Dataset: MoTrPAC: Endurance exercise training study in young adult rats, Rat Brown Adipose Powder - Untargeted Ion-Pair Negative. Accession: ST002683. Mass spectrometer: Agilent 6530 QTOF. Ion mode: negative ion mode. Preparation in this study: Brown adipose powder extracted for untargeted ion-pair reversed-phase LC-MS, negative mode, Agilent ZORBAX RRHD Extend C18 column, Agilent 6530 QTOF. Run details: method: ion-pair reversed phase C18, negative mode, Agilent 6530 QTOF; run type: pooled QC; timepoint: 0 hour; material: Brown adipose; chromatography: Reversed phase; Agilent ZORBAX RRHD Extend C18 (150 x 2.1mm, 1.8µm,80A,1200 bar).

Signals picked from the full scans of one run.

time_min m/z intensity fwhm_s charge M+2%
1.10 813.010 1.8e5 9 1 -
1.10 828.985 1.7e5 9 1 21
1.10 402.998 1.7e5 12 1 10
1.10 910.987 1.4e5 9 1 23
1.10 762.956 1.3e5 9 - -
1.10 844.959 1.3e5 9 1 27
1.10 992.990 1.1e5 8 - -
1.10 500.974 1.0e5 9 - -
1.10 680.953 1.0e5 9 - -
1.10 223.019 8.0e4 12 - -
1.10 320.995 7.0e4 12 - -
1.10 598.952 6.7e4 10 - -
1.10 418.971 6.0e4 9 1 18
1.10 1024.938 5.4e4 9 - -
1.10 1156.995 5.2e4 7 - -
1.10 860.933 4.6e4 6 1 35
1.10 896.016 3.3e4 9 - -
1.10 1075.995 2.7e4 7 - -
1.10 1091.970 2.7e4 6 1 20
1.10 696.927 2.7e4 9 - -
1.10 944.936 2.0e4 6 - -
1.10 1026.939 1.9e4 8 1 19
1.10 600.951 1.8e4 10 - -
1.10 958.910 1.7e4 6 - -
1.10 1189.954 1.5e4 6 1 32
1.10 238.992 1.3e4 7 - -
1.10 336.969 1.2e4 6 - -
1.10 1041.976 1.2e4 6 - -
1.10 1123.974 1.1e4 6 - -
1.10 1131.969 9.0e3 6 1 35
1.10 1180.956 8.5e3 8 - -
1.10 1139.959 8.2e3 8 - -
1.12 633.031 1.9e5 12 - -
1.12 716.037 2.8e4 11 - -
1.12 968.959 8.2e3 8 - -
1.13 388.022 3.4e4 8 - -
1.13 979.002 1.8e4 10 - -
1.13 1132.948 1.0e4 10 - -
1.15 772.993 3.3e4 6 - -
1.15 690.990 3.0e4 6 - -
1.15 1043.042 2.7e4 7 - -
1.15 870.966 2.1e4 7 - -
1.15 1034.970 1.9e4 11 - -
1.15 1183.001 1.4e4 3 - -
1.15 347.009 1.2e4 6 - -
1.15 1143.013 9.8e3 7 - -
1.15 886.936 9.2e3 13 - -
1.15 537.011 8.3e3 5 - -
1.15 619.013 8.0e3 6 - -
1.17 593.025 2.4e4 5 - -
1.17 870.981 1.6e4 11 - -
1.17 624.973 1.6e4 6 - -
1.17 952.984 1.3e4 11 1 -
1.18 234.977 9.7e3 3 - -
1.20 116.929 9.3e3 5 - -
1.22 104.035 3.0e4 3 - -
1.22 179.056 2.2e4 4 - -
1.23 145.062 4.8e4 8 1 -
1.23 316.117 2.8e4 5 1 -
1.23 242.080 2.1e4 5 - -
1.23 331.128 1.2e4 3 - -
1.23 131.047 1.0e4 4 - -
1.23 361.138 8.5e3 3 - -
1.25 402.165 2.0e4 4 1 -
1.25 763.227 1.3e4 4 1 -
1.25 214.049 1.1e4 9 - -
1.25 410.128 7.7e3 4 - -
1.27 381.111 1.2e5 6 1 6
1.27 499.052 7.8e4 5 1 21
1.27 631.140 5.3e4 4 - -
1.27 749.081 4.7e4 4 1 31
1.27 624.067 4.4e4 4 1 29
1.27 756.154 4.1e4 4 - -
1.27 874.096 3.5e4 4 1 38
1.27 506.125 3.2e4 5 1 10
1.27 881.168 3.1e4 4 - -
1.27 1006.182 2.1e4 4 - -
1.27 999.111 2.1e4 3 - -
1.27 1131.198 1.7e4 4 1 -
1.27 589.094 1.2e4 4 1 14
1.27 758.152 1.0e4 4 1 -
1.27 883.166 9.8e3 4 1 -
1.27 633.139 9.6e3 4 - -
1.27 741.146 9.2e3 5 1 -
1.27 839.122 8.5e3 4 - -
1.27 1013.255 8.3e3 4 - -
1.27 866.160 7.6e3 3 1 -
1.28 124.009 3.2e5 7 1 5
1.28 249.023 7.3e4 6 1 9
1.28 79.959 2.8e4 6 - -
1.28 616.131 1.1e4 4 1 -
1.28 325.126 9.1e3 9 1 -
1.28 271.005 7.6e3 8 - -
1.30 630.121 2.8e4 4 - -
1.30 278.982 2.5e4 4 - -
1.30 505.107 2.4e4 4 - -
1.30 880.150 1.4e4 4 - -
1.30 755.136 1.4e4 4 - -
1.30 637.193 1.1e4 4 - -
1.30 886.204 8.8e3 3 - -
1.30 762.208 8.2e3 4 - -
1.30 887.220 7.9e3 4 - -
1.30 304.072 7.7e3 5 - -
1.32 636.175 1.2e4 4 - -
1.32 118.052 1.1e4 7 - -
1.32 511.162 1.0e4 4 - -
1.32 387.166 1.0e4 5 - -
1.33 367.107 1.0e5 4 1 5
1.33 88.042 2.5e4 5 - -
1.33 366.110 2.5e4 4 - -
1.33 130.063 2.1e4 4 - -
1.33 310.126 1.8e4 5 - -
1.40 173.094 1.3e4 4 - -
1.42 140.012 3.3e4 8 - -
1.42 121.089 1.1e4 6 - -
1.42 323.079 7.9e3 6 - -
1.43 116.072 2.4e4 7 - -
1.43 242.080 1.2e4 6 1 -
1.43 78.960 1.1e4 7 - -
1.43 279.074 8.9e3 10 1 -
1.61 303.013 1.3e4 11 1 -
1.63 444.031 7.6e3 7 - -
1.66 319.983 7.8e3 18 - -
1.75 111.020 1.4e4 8 - -
1.76 980.017 4.4e5 3 1 5
1.76 1037.931 1.3e5 3 1 10
1.76 982.992 3.2e4 4 - -
1.76 1051.947 2.2e4 5 1 -
1.76 955.971 1.6e4 4 - -
1.76 1062.018 1.0e4 7 - -
1.80 306.033 1.3e4 9 1 -
1.81 388.036 1.2e4 10 1 -
1.81 470.039 7.6e3 10 1 -
1.83 148.044 1.2e4 8 - -
1.83 230.047 1.1e4 9 - -
1.83 226.083 8.5e3 11 1 -
1.90 141.017 1.4e4 32 - -
1.91 217.003 3.1e4 27 - -
1.93 374.993 1.2e4 20 - -
1.95 398.982 1.1e4 30 - -
2.00 381.009 1.7e4 24 1 9
2.00 474.968 1.0e4 24 - -
2.01 463.012 1.6e4 20 - -
2.03 299.006 1.6e4 23 1 -
2.03 234.976 1.5e4 46 1 43
2.03 556.971 1.3e4 20 1 44
2.03 456.996 1.0e4 19 - -
2.03 538.999 9.1e3 18 - -
2.05 638.974 7.7e3 19 - -
2.08 480.985 1.1e4 21 - -
2.21 180.066 3.2e4 8 1 -
2.21 333.143 1.1e4 8 1 -
2.21 383.124 1.0e4 7 - -
2.28 151.026 2.5e4 13 1 -
2.36 376.098 8.8e3 22 - -
2.38 518.246 1.3e4 7 1 -
2.38 294.095 1.1e4 12 - -
2.40 374.156 2.8e4 8 1 -
2.40 283.164 2.2e4 7 1 -
2.40 130.088 1.9e4 8 - -
2.40 365.169 1.6e4 8 1 -
2.40 436.242 1.6e4 6 1 -
2.40 289.184 1.6e4 6 - -
2.40 359.150 1.4e4 8 1 -
2.40 441.153 1.2e4 9 1 -
2.40 430.223 1.1e4 6 1 -
2.40 447.172 1.1e4 9 - -
2.40 132.924 9.6e3 14 - -
2.40 512.226 9.4e3 7 1 -
2.40 523.156 9.1e3 10 1 -
2.40 442.262 8.6e3 7 - -
2.40 589.319 7.6e3 6 - -
2.40 371.188 7.6e3 7 - -
2.40 529.176 7.6e3 9 - -
2.41 243.062 5.3e4 12 1 -
2.41 212.090 1.6e4 9 1 -
2.41 380.177 1.1e4 7 1 -
2.41 396.139 1.0e4 9 1 -
2.43 116.929 9.8e4 15 - -
2.43 130.944 1.5e4 16 - -
2.43 370.079 1.2e4 23 1 -
2.45 288.077 1.9e4 12 - -
2.45 117.929 1.2e4 15 - -
2.45 99.926 8.8e3 18 - -
2.46 452.083 9.2e3 25 - -
2.51 359.003 1.4e4 11 1 80
2.51 325.065 1.0e4 12 1 -
2.58 480.985 9.9e3 15 - -
2.58 556.970 9.3e3 17 1 55
2.60 299.006 1.2e4 19 1 -
2.60 398.982 9.6e3 18 - -
2.60 374.993 8.3e3 22 1 -
2.61 217.003 2.2e4 30 1 -
2.61 381.009 1.3e4 19 1 -
2.61 216.854 1.1e4 75 - -
2.61 463.012 1.0e4 17 1 -
2.63 474.968 8.5e3 19 1 49
2.65 456.995 8.0e3 18 - -
3.64 158.939 1.1e4 40 - -
3.71 267.073 1.1e4 6 1 -
3.74 146.046 3.2e4 9 - -
3.78 331.046 1.1e4 8 1 7
3.78 245.971 1.1e4 9 1 -
3.79 315.081 2.7e4 9 1 -
3.93 116.929 2.6e4 20 - -
3.94 267.073 1.2e4 11 1 -
3.99 217.003 1.7e4 26 1 -
4.23 158.939 1.4e4 29 - -
4.36 132.030 9.3e3 7 - -
4.36 287.050 8.8e3 7 - -
4.44 167.021 1.1e4 9 1 -
4.49 183.016 1.1e4 10 1 -
4.74 322.061 8.4e3 9 - -
4.74 164.072 7.8e3 8 - -
4.81 158.939 2.0e4 89 - -
5.02 547.121 1.3e4 9 1 -
5.02 234.976 1.1e4 81 - -
5.02 487.100 1.0e4 10 1 -
5.16 217.003 1.5e4 88 - -
5.22 425.080 3.3e4 8 - -
5.22 426.084 1.6e4 8 - -
5.37 445.053 1.7e4 8 1 -
5.41 141.017 8.0e3 85 - -
5.42 333.059 1.1e4 5 - -
5.59 273.038 1.6e4 6 1 -
5.74 134.047 2.2e4 6 1 -
5.76 326.111 1.4e4 6 1 -
5.76 382.030 9.6e3 6 1 56
5.76 266.089 9.2e3 6 - -
5.76 439.043 8.7e3 6 1 -
5.82 291.989 1.1e4 92 - -
5.86 116.929 2.2e4 14 - -
5.86 130.945 1.5e4 6 - -
5.87 310.204 2.3e4 4 1 -
5.87 59.015 2.2e4 6 - -
5.92 308.100 7.8e3 6 1 -
5.94 465.971 1.3e4 4 - -
5.94 447.960 1.1e4 5 1 9
5.94 245.045 9.2e3 5 - -
5.94 209.032 8.8e3 9 1 -
5.96 191.021 2.4e4 9 1 3
5.96 298.025 1.6e4 6 - -
5.96 639.768 9.2e3 4 - -
5.96 147.031 7.9e3 9 1 -
5.97 194.948 4.5e4 5 - -
5.97 292.924 2.5e4 5 - -
5.97 176.938 1.7e4 5 - -
5.97 314.906 1.2e4 7 - -
5.97 390.902 1.2e4 5 - -
5.97 412.883 9.8e3 5 - -
5.97 526.825 9.7e3 5 - -
5.97 624.802 8.6e3 5 - -
5.99 96.971 4.5e4 5 - -
5.99 78.960 1.4e4 5 - -
5.99 744.761 1.2e4 6 - -
5.99 532.842 8.8e3 7 - -
5.99 216.930 8.4e3 5 - -
5.99 630.819 8.3e3 6 - -
6.07 134.895 1.1e5 15 - -
6.07 136.892 3.4e4 15 - -
6.07 135.895 1.3e4 15 - -
6.09 399.948 9.2e3 15 - -
6.14 70.946 1.2e4 17 - -
6.14 72.943 9.3e3 18 - -
6.25 955.973 1.4e4 22 1 36
6.32 217.003 7.9e3 5 - -
6.39 1010.026 9.8e3 7 - -
6.44 307.035 1.8e4 9 1 -
6.44 313.052 1.3e4 9 1 -
6.45 201.038 2.7e4 10 1 -
6.45 89.025 2.3e4 10 1 -
6.45 419.048 1.8e4 9 - -
6.45 277.024 1.0e4 7 - -
6.47 389.038 1.0e4 6 1 -
6.47 359.027 9.4e3 7 1 -
6.49 247.014 1.2e4 9 1 -
6.50 329.017 8.6e3 9 1 -
6.52 980.017 4.5e5 4 1 5
6.52 955.972 1.5e5 4 1 33
6.52 1037.930 6.5e4 4 1 11
6.52 1051.946 5.9e4 4 1 -
6.52 1010.026 2.1e4 4 1 -
6.52 982.996 1.0e4 4 - -
6.52 1062.018 9.2e3 3 - -
6.52 966.001 7.7e3 3 - -
6.59 289.033 8.3e3 7 - -
6.62 265.043 1.2e4 6 - -
6.64 96.970 7.6e3 14 - -
6.67 203.083 4.0e4 6 1 30
6.67 116.929 2.7e4 25 - -
6.67 285.086 1.6e4 7 1 32
6.67 361.072 1.4e4 7 1 37
6.67 443.075 1.2e4 7 1 50
6.77 171.007 4.6e4 7 1 5
6.77 350.978 2.0e4 8 1 -
6.77 472.062 1.3e4 5 1 -
6.77 386.985 1.2e4 6 - -
6.77 537.015 1.2e4 5 1 -
6.77 432.981 1.2e4 8 - -
6.77 274.992 9.9e3 8 - -
6.77 253.009 9.9e3 8 - -
6.77 78.960 9.3e3 6 - -
6.77 270.932 9.3e3 7 1 -
6.77 559.000 9.0e3 5 - -
6.77 514.984 8.7e3 8 1 -
6.77 268.975 8.1e3 9 - -
6.79 343.022 3.4e4 5 1 -
6.79 365.003 3.4e4 6 1 5
6.79 356.994 9.6e3 10 - -
6.82 297.036 1.9e4 6 - -
6.82 395.004 8.9e3 6 - -
6.82 379.039 7.9e3 6 - -
6.84 103.040 1.4e4 5 - -
6.84 261.029 1.1e4 6 - -
6.84 229.069 1.1e4 4 - -
6.84 185.043 8.3e3 6 - -
6.84 387.057 8.2e3 5 - -
6.85 425.034 7.9e3 8 - -
6.90 80.917 1.5e5 5 - -
6.90 78.919 1.2e5 5 - -
6.90 306.077 6.2e4 6 1 6
6.90 300.048 3.7e4 17 1 -
6.90 328.059 1.8e4 7 1 10
6.90 132.924 1.7e4 9 - -
6.90 178.844 1.3e4 6 1 107
6.90 346.057 1.3e4 5 1 64
6.90 160.843 9.9e3 5 - -
6.90 115.921 8.6e3 9 - -
6.90 344.060 8.3e3 5 - -
6.92 404.043 9.1e3 7 1 -
6.94 382.052 9.1e3 18 1 -
7.22 662.102 3.2e5 6 1 6
7.22 540.054 1.7e5 6 1 5
7.22 744.105 3.5e4 7 1 8
7.22 760.075 2.1e4 7 1 -
7.22 993.657 2.0e4 5 2 -
7.22 562.036 1.5e4 6 1 -
7.22 662.605 1.4e4 6 - -
7.22 762.028 1.3e4 6 1 14
7.22 1004.647 1.2e4 5 2 -
7.22 720.054 1.1e4 6 1 42
7.22 725.097 9.8e3 6 1 -
7.22 612.071 7.7e3 6 2 -
7.24 684.084 3.0e4 7 1 7
7.24 644.039 1.7e4 7 1 6
7.37 322.045 1.5e4 7 1 -
7.40 340.995 1.3e4 35 - -
7.44 422.998 2.1e4 17 1 -
7.44 299.007 2.0e4 60 1 -
7.45 217.004 3.3e4 61 - -
7.45 141.018 2.1e4 19 1 -
7.45 234.976 1.5e4 56 - -
7.45 505.001 1.5e4 17 - -
7.45 143.992 7.8e3 16 - -
7.52 103.004 1.2e4 5 - -
7.52 187.982 8.8e3 7 - -
7.54 480.986 9.2e3 39 - -
7.55 350.110 1.8e4 6 1 -
7.55 355.004 8.9e3 4 - -
7.67 214.182 1.7e4 22 1 -
7.67 398.982 9.9e3 55 - -
7.67 305.024 9.5e3 15 - -
7.67 374.993 8.8e3 53 1 -
7.69 498.985 9.8e3 16 1 -
7.70 296.185 7.8e3 13 1 -
7.72 505.002 1.5e4 15 1 -
7.72 59.015 1.2e4 54 - -
7.72 480.986 9.0e3 12 1 53
7.74 130.945 2.4e4 26 1 -
7.74 381.010 2.2e4 17 - -
7.74 387.027 1.2e4 16 1 -
7.75 463.013 1.3e4 16 - -
7.75 143.992 7.9e3 19 - -
7.78 146.967 2.2e4 36 - -
7.92 647.065 5.4e4 5 1 5
7.93 323.029 1.4e5 6 1 3
7.93 408.006 2.9e4 8 1 4
7.93 345.010 1.4e4 7 1 -
7.93 669.046 1.3e4 6 1 -
8.05 347.040 4.7e4 7 1 3
8.05 710.098 1.3e4 5 1 7
8.05 695.087 8.0e3 6 1 -
8.07 362.051 3.3e4 7 1 3
8.55 346.056 5.6e5 7 1 2
8.55 693.119 3.8e5 6 1 5
8.55 1040.181 1.0e5 5 1 11
8.55 715.100 6.1e4 7 1 6
8.55 1062.164 4.8e4 6 1 14
8.55 428.059 3.3e4 8 1 -
8.55 565.166 2.4e4 5 1 -
8.55 1084.145 1.6e4 6 1 12
8.55 708.138 1.5e4 7 1 -
8.55 361.074 1.4e4 7 - -
8.55 800.078 1.4e4 8 1 12
8.55 281.099 1.4e4 6 1 -
8.57 431.033 5.4e4 8 1 3
8.57 445.981 3.3e4 6 1 12
8.57 409.051 2.7e4 8 1 5
8.57 218.103 1.8e4 6 - -
8.57 318.028 1.4e4 6 1 -
